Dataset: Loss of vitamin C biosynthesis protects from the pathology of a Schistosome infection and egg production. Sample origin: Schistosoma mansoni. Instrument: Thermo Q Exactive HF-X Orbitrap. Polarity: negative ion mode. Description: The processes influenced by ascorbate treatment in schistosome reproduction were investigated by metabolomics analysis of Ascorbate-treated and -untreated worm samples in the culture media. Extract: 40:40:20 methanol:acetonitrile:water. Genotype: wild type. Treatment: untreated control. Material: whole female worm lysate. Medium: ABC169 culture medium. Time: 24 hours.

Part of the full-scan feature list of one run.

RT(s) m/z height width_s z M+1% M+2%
301 262.049 4.1e5 15 1 19 -
301 257.240 3.1e5 59 - - -
301 118.051 2.7e5 49 - - -
301 131.084 2.3e5 6 - - -
301 317.148 2.1e5 15 - - -
301 306.083 1.9e5 17 - - -
301 253.093 1.9e5 27 - - -
301 262.068 1.3e5 11 - - -
301 218.046 1.1e5 13 - - -
301 367.107 1.1e5 10 - - -
301 245.134 1.0e5 9 - - -
302 265.023 1.6e5 11 - - -
302 127.897 1.4e5 26 - - -
302 119.011 1.2e5 8 - - -
303 164.087 1.0e5 17 - - -
303 273.076 1.0e5 18 - - -
304 244.130 8.5e5 12 - - -
304 164.084 2.5e5 8 - - -
304 225.399 2.1e5 19 - - -
304 164.061 2.0e5 14 - - -
304 119.050 1.8e5 14 - - -
304 88.042 1.6e5 17 - - -
304 126.056 1.2e5 26 - - -
306 184.984 2.6e5 34 - - -
306 285.271 2.6e5 12 - - -
306 255.225 1.7e5 5 - - -
306 176.088 1.3e5 11 - - -
306 283.176 1.3e5 40 - - -
306 155.108 1.1e5 12 - - -
307 162.940 5.8e5 14 - - -
307 179.067 5.3e5 17 - - -
307 143.991 3.2e5 17 - - -
307 338.043 2.4e5 19 - - -
307 141.020 1.5e5 7 - - -
308 281.099 2.1e6 11 1 8 -
308 130.083 5.0e5 10 - - -
308 140.986 1.9e5 20 - - -
308 213.150 1.1e5 18 - - -
308 219.978 1.1e5 15 - - -
308 303.081 1.1e5 17 - - -
309 322.069 6.0e5 18 - - -
309 176.049 1.7e5 18 - - -
309 158.082 1.6e5 14 - - -
309 202.029 1.3e5 22 - - -
309 226.089 1.2e5 5 - - -
309 241.181 1.1e5 7 - - -
310 259.120 4.9e5 11 - - -
310 101.063 2.1e5 8 - - -
310 238.090 1.3e5 12 - - -
311 166.018 5.7e5 11 - - -
311 146.082 1.9e5 8 - - -
311 308.116 1.5e5 20 - - -
311 136.863 1.4e5 8 - - -
311 303.110 1.2e5 9 - - -
311 300.491 1.1e5 18 - - -
311 176.097 1.0e5 8 - - -
312 89.040 9.9e5 5 - - -
312 253.131 6.7e5 9 - - -
312 157.087 6.1e5 65 - - -
312 143.071 5.6e5 85 - - -
312 228.064 5.5e5 16 - - -
312 255.237 4.9e5 24 - - -
312 479.197 2.1e5 11 - - -
312 127.015 2.1e5 54 - - -
314 88.040 1.6e6 42 - - -
314 203.104 1.6e6 8 - - -
314 130.051 8.0e5 10 - - -
314 215.065 3.8e5 9 - - -
314 270.146 3.7e5 9 - - -
314 130.096 3.5e5 11 - - -
314 201.058 3.1e5 9 - - -
314 128.038 3.0e5 11 - - -
314 319.095 2.6e5 19 - - -
314 229.083 2.2e5 8 - - -
314 170.080 1.7e5 7 - - -
314 309.171 1.4e5 8 - - -
314 165.067 1.3e5 17 - - -
315 217.003 2.2e6 40 - - -
315 130.060 2.1e6 16 - - -
315 201.026 1.8e6 37 - - -
315 212.090 1.7e6 12 - - -
315 219.068 9.0e5 5 - - -
315 169.098 5.5e5 9 - - -
315 283.164 4.6e5 8 - - -
315 196.073 4.4e5 8 - - -
315 288.077 4.0e5 10 - - -
315 280.140 3.9e5 5 - - -
315 130.078 3.2e5 12 - - -
315 226.075 2.2e5 10 - - -
315 173.045 2.0e5 9 - - -
315 246.067 1.3e5 5 - - -
315 113.061 1.3e5 10 - - -
315 267.074 1.2e5 15 - - -
316 103.040 9.3e5 16 - - -
316 224.166 7.6e5 9 1 18 -
316 187.048 6.8e5 3 - - -
316 174.002 4.4e5 6 - - -
316 272.099 3.1e5 12 - - -
316 129.019 2.5e5 6 - - -
316 199.134 2.3e5 8 - - -
317 247.166 1.7e6 14 1 17 -
317 242.101 8.7e5 8 - - -
317 173.093 7.4e5 15 - - -
317 354.171 4.8e5 15 - - -
317 144.066 4.4e5 10 - - -
317 135.027 3.9e5 10 - - -
317 259.073 3.4e5 11 - - -
317 237.097 2.0e5 6 - - -
318 102.056 1.5e6 25 - - -
318 349.105 6.1e5 7 - - -
318 281.249 4.7e5 8 - - -
318 181.051 4.7e5 11 - - -
318 244.965 4.3e5 17 - - -
318 231.036 2.6e5 7 - - -
318 229.135 2.1e5 63 - - -
319 171.015 3.2e5 7 - - -
320 206.103 2.9e6 14 - - -
320 219.068 1.4e6 6 - - -
320 218.072 5.3e5 8 - - -
320 116.072 4.4e5 61 - - -
321 171.027 2.8e6 19 - - -
321 187.089 1.2e6 19 - - -
321 217.012 1.2e6 11 - - -
321 247.063 9.0e5 10 - - -
321 240.970 8.5e5 36 - - -
321 89.246 5.9e5 9 - - -
321 277.024 4.3e5 6 - - -
321 300.491 3.4e5 10 - - -
323 75.009 5.8e5 10 - - -
323 181.072 5.1e5 26 - - -
326 206.994 2.2e6 14 - - -
326 187.001 7.8e5 17 - - -
327 71.014 1.0e6 19 - - -
327 187.090 1.0e6 15 - - -
327 187.037 8.9e5 16 - - -
327 222.968 8.8e5 15 - - -
327 89.246 6.0e5 10 - - -
327 324.904 5.5e5 9 - - -
327 77.886 4.0e5 9 - - -
328 255.238 6.4e5 9 - - -
328 199.072 6.4e5 12 - - -
329 228.925 2.3e6 11 - - -
329 225.401 1.5e6 17 - - -
329 247.014 1.0e6 14 - - -
329 150.039 8.0e5 11 - - -
329 89.721 5.8e5 11 - - -
330 115.021 2.6e6 19 - - -
330 225.400 1.9e6 11 - - -
330 92.051 1.5e6 9 - - -
330 77.829 7.7e5 14 - - -
330 199.038 7.6e5 14 - - -
330 90.043 6.7e5 16 - - -
330 295.061 6.3e5 11 - - -
330 242.966 5.7e5 33 - - -
330 308.927 5.5e5 7 - - -
330 88.335 5.1e5 14 - - -
330 77.818 4.9e5 19 - - -
332 111.947 3.2e6 9 - - -
332 229.135 1.4e6 7 - - -
332 81.953 1.3e6 14 - - -
332 300.492 7.6e5 16 - - -
332 114.024 7.0e5 23 - - -
332 77.875 5.5e5 21 - - -
333 176.984 9.1e5 9 - - -
333 120.038 6.2e5 89 - - -
334 192.965 1.2e6 9 - - -
337 371.035 1.8e6 12 - - -
338 241.217 3.1e5 7 - - -
340 311.055 1.8e6 6 - - -
340 325.071 1.5e6 5 - - -
340 335.075 9.9e5 9 - - -
340 128.062 7.3e5 7 - - -
340 157.087 5.3e5 11 - - -
340 313.071 4.8e5 7 - - -
340 148.046 4.7e5 12 - - -
340 165.075 3.3e5 8 - - -
340 108.045 2.9e5 7 - - -
341 229.083 1.1e6 6 - - -
341 335.069 9.1e5 9 - - -
341 269.212 4.2e5 16 - - -
341 142.020 3.2e5 8 - - -
341 184.984 2.3e5 7 - - -
342 319.094 2.5e6 9 - - -
342 237.100 2.0e6 11 - - -
342 88.040 1.5e6 15 - - -
342 124.040 1.1e6 5 - - -
342 239.098 9.1e5 11 - - -
342 172.830 6.6e5 5 - - -
342 102.020 6.5e5 36 - - -
342 238.099 4.7e5 7 - - -
342 127.001 4.3e5 8 - - -
342 281.098 4.2e5 6 - - -
342 121.031 3.9e5 9 - - -
343 237.102 1.3e6 11 - - -
343 237.112 1.0e6 15 - - -
343 170.833 1.0e6 6 - - -
343 157.123 5.6e5 17 - - -
343 515.142 3.4e5 14 - - -
343 494.193 2.4e5 7 - - -
344 99.009 2.2e6 14 - - -
